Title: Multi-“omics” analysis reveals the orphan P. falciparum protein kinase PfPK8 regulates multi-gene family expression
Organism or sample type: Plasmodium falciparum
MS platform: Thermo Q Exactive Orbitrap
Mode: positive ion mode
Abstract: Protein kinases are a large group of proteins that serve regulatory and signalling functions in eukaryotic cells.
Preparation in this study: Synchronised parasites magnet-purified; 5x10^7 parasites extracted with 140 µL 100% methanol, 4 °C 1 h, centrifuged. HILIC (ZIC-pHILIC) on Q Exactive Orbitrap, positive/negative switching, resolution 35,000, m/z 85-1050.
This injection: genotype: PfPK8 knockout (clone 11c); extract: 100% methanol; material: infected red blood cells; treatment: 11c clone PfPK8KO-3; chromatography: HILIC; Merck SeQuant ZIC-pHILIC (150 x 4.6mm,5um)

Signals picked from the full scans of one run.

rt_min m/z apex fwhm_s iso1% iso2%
10.26 754.261 1.7e5 9 - -
10.26 196.104 1.4e5 10 - -
10.28 214.090 6.5e5 32 - -
10.28 880.380 4.8e5 17 - -
10.28 402.268 4.5e5 4 - -
10.29 235.689 5.6e5 7 - -
10.29 212.085 2.1e5 16 - -
10.31 340.238 2.3e5 8 - -
10.31 238.114 1.6e5 6 - -
10.32 477.297 8.0e5 16 - -
10.32 148.060 5.4e5 9 - -
10.32 224.128 4.2e5 7 - -
10.32 228.269 4.1e5 22 - -
10.32 171.102 1.5e5 9 - -
10.35 1113.465 4.4e5 7 - -
10.37 239.208 9.4e5 9 - -
10.37 88.075 5.7e5 8 - -
10.37 284.164 3.5e5 21 - -
10.39 131.118 1.6e5 10 - -
10.42 1112.801 7.5e5 6 - -
10.42 1192.832 7.1e5 9 - -
10.42 112.050 5.2e5 8 - -
10.42 285.120 4.8e5 11 - -
10.42 105.933 2.7e5 11 - -
10.45 240.135 1.0e6 9 - -
10.45 477.318 9.2e5 16 - -
10.45 719.303 5.9e5 9 - -
10.45 1074.451 5.8e5 9 - -
10.45 477.485 3.7e5 6 - -
10.45 836.352 3.2e5 17 - -
10.45 1193.163 2.9e5 11 - -
10.46 1113.133 5.9e5 19 - -
10.46 466.197 5.4e5 6 - -
10.48 119.300 7.9e5 18 - -
10.48 392.287 7.9e5 261 - -
10.48 105.933 4.1e5 8 - -
10.48 228.098 3.0e5 10 - -
10.48 845.848 2.8e5 5 - -
10.50 152.037 9.0e5 19 - -
10.50 1112.467 6.6e5 10 - -
10.50 964.895 2.5e5 10 - -
10.51 243.106 5.4e5 11 - -
10.53 113.107 2.5e5 11 - -
10.54 1193.498 6.7e5 7 - -
10.54 1113.465 6.3e5 7 - -
10.56 1073.952 8.3e5 15 - -
10.56 1033.435 5.5e5 9 - -
10.57 146.081 7.3e5 10 - -
10.57 452.190 2.2e5 15 - -
10.60 455.217 9.6e5 24 - -
10.60 697.541 4.9e5 9 - -
10.60 845.343 3.4e5 7 - -
10.62 299.221 4.8e5 7 - -
10.63 224.128 3.6e5 83 - -
10.65 477.261 8.7e5 6 - -
10.65 221.095 3.4e5 7 - -
10.67 964.389 4.8e5 9 - -
10.67 462.349 3.9e5 17 - -
10.68 977.382 6.1e5 9 - -
10.68 248.149 2.7e5 15 - -
10.70 499.242 9.3e5 8 21 -
10.70 179.106 5.0e5 8 - -
10.70 846.401 3.6e5 9 - -
10.70 130.966 3.2e5 5 - -
10.70 244.264 2.6e5 29 - -
10.70 409.212 2.3e5 9 - -
10.70 192.138 2.3e5 7 - -
10.70 754.258 2.3e5 6 - -
10.70 262.164 2.2e5 10 - -
10.70 618.236 2.1e5 5 - -
10.71 455.349 6.8e5 612 - -
10.71 169.086 3.2e5 169 - -
10.71 244.154 3.0e5 196 - -
10.71 713.320 2.8e5 13 - -
10.71 194.118 2.6e5 10 - -
10.71 462.850 2.3e5 5 - -
10.71 100.112 2.2e5 6 - -
10.71 235.172 1.9e5 6 - -
10.71 470.337 1.6e5 3 - -
10.73 86.096 9.0e5 5 - -
10.73 556.264 5.8e5 7 28 -
10.73 340.216 4.9e5 17 - -
10.73 761.588 3.6e5 21 - -
10.73 228.269 2.7e5 7 - -
10.73 171.102 2.5e5 104 - -
10.73 213.159 2.1e5 4 - -
10.73 313.249 1.8e5 8 - -
10.73 358.234 1.7e5 30 - -
10.73 260.169 1.7e5 8 - -
10.73 225.160 1.6e5 3 - -
10.73 787.667 1.5e5 49 - -
10.74 279.059 2.6e5 8 - -
10.74 599.400 2.5e5 112 - -
10.74 485.333 2.5e5 43 - -
10.76 622.286 8.1e5 11 30 -
10.76 422.178 7.3e5 14 - -
10.76 132.110 4.8e5 11 - -
10.76 678.348 2.5e5 10 - -
10.76 515.224 1.7e5 12 - -
10.76 302.565 1.7e5 6 - -
10.76 253.121 1.6e5 3 - -
10.76 521.167 1.4e5 4 - -
10.76 330.275 1.3e5 5 - -
10.78 760.585 6.2e5 57 - -
10.78 283.070 3.2e5 11 - -
10.78 215.128 2.1e5 17 - -
10.78 734.568 2.1e5 44 - -
10.78 378.212 1.7e5 14 - -
10.78 521.225 1.5e5 7 - -
10.78 216.179 1.5e5 11 - -
10.78 362.156 1.4e5 7 - -
10.79 299.044 1.4e5 8 - -
10.79 356.755 1.2e5 7 - -
10.79 472.174 1.2e5 6 - -
10.81 171.113 8.3e5 117 11 -
10.81 211.593 3.0e5 9 - -
10.81 790.628 2.3e5 43 55 -
10.81 332.182 1.7e5 6 - -
10.81 786.599 1.5e5 26 56 -
10.81 347.249 1.4e5 10 - -
10.81 417.198 1.3e5 12 - -
10.81 304.175 1.3e5 11 - -
10.81 507.187 1.2e5 10 - -
10.81 326.281 1.1e5 12 - -
10.81 295.129 1.1e5 10 - -
10.83 815.699 6.6e5 25 48 -
10.83 177.127 4.7e5 202 - -
10.83 813.684 4.3e5 43 58 -
10.83 400.182 4.2e5 9 25 -
10.83 788.613 3.8e5 55 67 -
10.83 746.569 3.3e5 81 47 -
10.83 250.118 3.3e5 193 - -
10.83 276.119 3.3e5 14 - -
10.83 212.074 2.8e5 14 - -
10.83 339.251 2.4e5 11 45 -
10.83 463.217 2.4e5 12 - -
10.83 241.154 2.3e5 17 - -
10.83 192.598 2.3e5 13 - -
10.83 340.717 2.2e5 33 - -
10.83 453.276 2.0e5 21 - -
10.83 423.181 1.9e5 12 - -
10.83 100.112 1.9e5 7 - -
10.83 226.144 1.4e5 26 - -
10.83 153.091 1.3e5 9 - -
10.83 187.090 1.3e5 5 - -
10.83 497.337 1.2e5 7 - -
10.83 444.161 1.2e5 6 - -
10.83 389.254 1.2e5 10 - -
10.83 348.201 1.2e5 6 - -
10.83 276.144 1.1e5 15 - -
10.83 282.192 1.1e5 12 - -
10.84 235.092 4.6e5 19 - -
10.84 221.092 3.7e5 12 - -
10.84 762.598 2.9e5 51 54 -
10.84 176.066 2.4e5 6 - -
10.84 283.126 2.0e5 8 - -
10.84 384.137 1.7e5 7 - -
10.84 230.113 1.4e5 33 - -
10.84 526.873 1.4e5 12 - -
10.84 224.014 1.2e5 10 - -
10.86 132.112 5.9e5 12 - -
10.86 132.120 1.4e5 9 - -
10.86 132.140 1.2e5 11 - -
10.86 418.172 1.1e5 10 - -
10.87 271.319 4.3e5 40 - -
10.87 291.070 3.6e5 11 - -
10.87 132.085 2.3e5 9 - -
10.87 343.190 1.8e5 13 - -
10.87 334.186 1.7e5 12 - -
10.87 511.287 1.6e5 11 - -
10.87 758.568 1.5e5 5 - -
10.87 133.100 1.3e5 13 - -
10.87 132.143 1.3e5 8 - -
10.87 87.100 1.2e5 11 - -
10.87 320.171 1.2e5 12 - -
10.87 719.541 1.1e5 8 - -
10.89 132.093 6.2e5 5 - -
10.89 154.084 6.0e5 10 - -
10.89 307.044 4.6e5 11 - -
10.89 263.196 3.8e5 10 - -
10.89 366.187 3.5e5 11 - -
10.89 340.225 3.2e5 8 - -
10.89 132.087 2.5e5 9 - -
10.89 217.082 1.3e5 19 - -
10.89 257.074 1.3e5 17 - -
10.89 272.197 1.3e5 5 - -
10.89 817.705 1.1e5 19 - -
10.89 227.139 1.1e5 10 - -
10.91 422.144 5.4e5 15 - -
10.91 428.151 1.5e5 8 - -
10.91 546.303 1.5e5 6 - -
10.91 281.113 1.1e5 10 - -
10.92 172.153 1.2e5 8 - -
10.96 439.182 5.6e5 19 - -
10.96 452.360 1.4e5 22 - -
10.96 362.217 1.4e5 29 - -
10.96 340.329 1.1e5 5 - -
10.96 531.240 1.0e5 8 - -
10.97 221.113 2.8e5 20 - -
10.97 462.232 1.5e5 16 - -
10.99 349.766 3.0e5 27 - -
11.00 461.164 3.0e5 15 - -
11.00 100.112 2.0e5 20 - -
11.00 455.250 2.0e5 36 17 -
11.00 440.187 1.7e5 14 - -
11.00 790.557 1.5e5 62 - -
11.00 414.292 1.2e5 7 - -
11.02 247.129 7.6e5 17 - -
11.02 150.076 1.8e5 5 - -
11.02 196.133 1.3e5 7 - -
11.02 189.160 1.3e5 11 - -
11.02 477.138 1.2e5 12 - -
11.04 161.091 5.6e5 12 - -
11.04 223.096 4.0e5 202 - -
11.04 718.537 2.3e5 79 - -
11.04 412.183 1.4e5 13 - -
11.04 327.167 1.3e5 12 - -
11.04 232.118 1.1e5 11 - -
11.06 162.076 9.0e5 11 - -
11.06 349.264 6.3e5 53 - -
11.06 276.196 1.6e5 114 - -
11.06 194.085 1.6e5 15 - -
11.06 412.711 1.4e5 7 - -
11.06 257.150 1.3e5 19 - -
11.06 211.133 1.3e5 4 - -
11.06 280.139 1.3e5 9 - -
11.06 314.280 1.1e5 10 - -
11.07 398.202 2.3e5 18 - -
11.07 239.126 1.1e5 20 - -
11.09 269.110 2.3e5 15 - -
11.10 144.982 8.2e5 92 - -
11.14 151.096 3.1e5 159 - -
11.14 132.066 2.2e5 30 - -
11.14 295.129 1.6e5 19 - -
11.14 351.250 1.3e5 21 - -
11.14 808.146 1.2e5 8 - -
11.15 104.071 1.1e6 112 - -
11.15 356.143 7.5e5 17 16 -
11.15 212.112 7.4e5 22 - -
11.15 166.050 5.2e5 116 8 -
11.15 191.103 5.0e5 16 - -
11.15 340.303 4.0e5 19 42 -
11.15 130.966 3.3e5 4 - -
11.15 217.069 3.3e5 28 - -
11.15 190.107 2.8e5 31 - -
11.15 177.076 2.4e5 10 - -
11.15 133.086 2.4e5 26 - -
11.15 114.055 2.2e5 34 - -
11.15 212.078 2.0e5 34 - -
11.15 159.149 1.7e5 11 - -
11.15 161.081 1.7e5 6 - -
11.15 186.136 1.6e5 4 - -
11.15 233.042 1.6e5 10 - -
11.15 157.086 1.6e5 7 - -
11.15 143.070 1.6e5 7 - -
11.15 453.411 1.5e5 25 - -
11.15 196.133 1.5e5 9 - -
11.15 132.965 1.5e5 8 - -
11.15 320.133 1.5e5 12 - -
11.15 339.755 1.5e5 7 - -
11.15 97.065 1.4e5 11 - -
11.15 163.075 1.4e5 8 - -
11.15 336.107 1.3e5 10 - -
11.15 85.064 1.2e5 35 - -
11.15 201.123 1.2e5 12 - -
11.15 148.060 1.2e5 6 - -
11.17 372.117 2.6e5 17 - -
11.19 786.165 3.2e5 14 32 -
11.19 123.080 1.3e5 37 - -
11.19 243.288 1.2e5 9 - -
11.21 132.089 2.5e5 4 - -
11.21 265.180 1.6e5 34 - -
11.21 294.156 1.3e5 17 - -
11.21 451.328 1.2e5 12 - -
11.22 340.203 2.4e5 10 - -
11.22 412.304 1.8e5 12 - -
11.22 187.085 1.6e5 4 - -
11.22 318.191 1.4e5 11 - -
11.22 216.179 1.3e5 14 - -
11.22 222.113 1.2e5 5 - -
11.24 469.338 4.2e5 162 - -
11.24 465.255 1.7e5 11 - -
11.24 378.128 1.3e5 12 - -
11.26 132.092 6.0e5 6 - -
11.28 154.084 5.8e5 11 - -
11.28 146.980 4.0e5 95 - -
11.28 263.196 3.5e5 7 - -
11.28 340.316 2.3e5 6 - -
11.28 187.131 2.2e5 6 - -
11.28 257.124 2.0e5 26 - -
11.28 537.206 1.5e5 8 - -
11.28 454.848 1.3e5 11 - -
11.28 297.145 1.2e5 11 - -
11.28 269.053 1.1e5 5 - -
11.29 515.225 5.3e5 17 35 -
11.29 329.244 1.3e5 27 - -
11.29 244.093 1.1e5 9 - -
11.31 187.090 7.6e5 18 - -
11.31 581.340 2.5e5 14 - -
11.31 187.135 2.2e5 16 - -
11.31 343.190 1.8e5 13 - -
11.31 370.234 1.1e5 12 - -
11.32 132.112 6.3e5 6 - -
11.32 362.192 2.2e5 10 - -
11.32 392.203 1.7e5 11 - -
11.32 176.066 1.7e5 12 - -
11.32 347.249 1.6e5 22 - -
11.32 132.085 1.6e5 8 - -
11.32 236.125 1.2e5 9 - -
11.32 209.069 1.1e5 11 - -
11.34 187.094 6.2e5 8 - -
11.34 340.225 2.8e5 8 - -
11.34 231.097 2.4e5 21 - -
11.36 253.079 2.4e5 15 - -
11.36 674.350 1.8e5 11 - -
11.37 277.731 1.6e5 7 - -
11.39 337.679 8.9e5 15 42 -
11.39 217.109 5.6e5 23 - -
11.39 348.757 2.6e5 10 - -
11.39 582.343 1.1e5 11 - -
11.39 393.198 1.1e5 13 - -
11.41 377.154 2.4e5 16 - -
11.41 209.090 1.4e5 16 - -
11.41 187.038 1.2e5 8 - -
11.41 455.218 1.0e5 8 - -
11.42 399.235 3.8e5 11 34 -
11.42 284.086 1.4e5 14 - -
11.42 332.258 1.3e5 13 - -
11.42 153.091 1.1e5 14 - -
11.42 340.192 1.1e5 12 - -
11.44 187.130 4.3e5 7 - -
11.44 250.051 3.6e5 74 - -
11.44 340.314 2.9e5 17 - -
11.44 428.206 1.8e5 18 - -
11.44 261.108 1.7e5 19 - -
11.44 348.775 1.5e5 8 - -
11.44 212.122 1.3e5 18 - -
11.44 122.081 1.1e5 6 - -
11.46 262.103 5.8e5 15 16 -
11.46 355.173 5.4e5 14 22 -
11.46 188.128 3.4e5 20 - -
11.46 283.090 2.2e5 20 - -
11.46 235.172 1.7e5 67 - -
11.46 438.714 1.6e5 13 - -
11.46 372.269 1.4e5 48 - -
11.46 318.191 1.4e5 9 - -
11.47 242.284 5.0e5 78 - -
11.47 260.149 4.0e5 73 - -
11.47 166.107 2.3e5 12 - -
11.47 393.128 1.5e5 11 - -
11.47 130.159 1.1e5 6 - -
11.47 598.417 1.0e5 16 - -
11.49 100.112 1.9e5 21 - -
11.51 212.068 1.7e5 14 - -
11.51 270.728 1.2e5 9 - -
11.52 199.069 3.2e5 19 - -
11.52 446.225 1.7e5 17 - -
11.52 656.348 1.6e5 18 - -
11.52 157.086 1.3e5 11 - -
11.54 243.053 9.1e5 16 - -
11.54 104.053 3.5e5 12 - -
11.54 172.040 2.6e5 10 - -
11.54 249.061 2.1e5 18 - -
11.54 302.565 1.2e5 44 - -
11.54 536.212 1.2e5 13 - -
11.56 177.087 8.1e5 19 - -
11.56 168.087 3.7e5 19 - -
11.56 340.224 3.3e5 7 - -
11.56 512.263 1.3e5 13 - -
11.56 348.170 1.2e5 12 - -
11.56 269.194 1.2e5 8 - -
11.56 88.076 1.1e5 49 - -
11.57 215.043 1.8e5 12 - -
11.57 431.170 1.1e5 8 - -
11.59 234.077 5.8e5 82 - -
11.59 655.345 4.3e5 25 - -
11.59 409.187 4.1e5 12 25 -
11.59 462.851 1.2e5 5 - -
11.59 244.056 1.1e5 11 - -
11.61 511.761 2.7e5 11 24 -
11.62 205.077 1.5e5 12 - -
11.62 205.123 1.1e5 10 - -
11.66 100.112 1.8e5 4 - -
11.67 218.113 3.1e5 16 - -
11.67 289.158 2.7e5 21 31 -
11.67 286.310 1.9e5 65 - -
11.69 366.133 3.4e5 15 11 -
11.69 173.042 2.3e5 15 - -
11.69 498.231 1.8e5 16 - -
11.69 322.187 1.1e5 15 - -
11.72 100.112 2.0e5 7 - -
11.72 277.083 1.4e5 15 - -
11.72 457.338 1.1e5 8 - -
11.76 579.785 1.3e5 16 - -
11.79 207.097 6.8e5 18 - -
11.79 229.079 2.2e5 15 - -
11.79 290.160 1.3e5 42 - -
11.79 265.070 1.2e5 13 - -
11.79 123.040 1.1e5 34 - -
11.79 340.192 1.1e5 28 - -
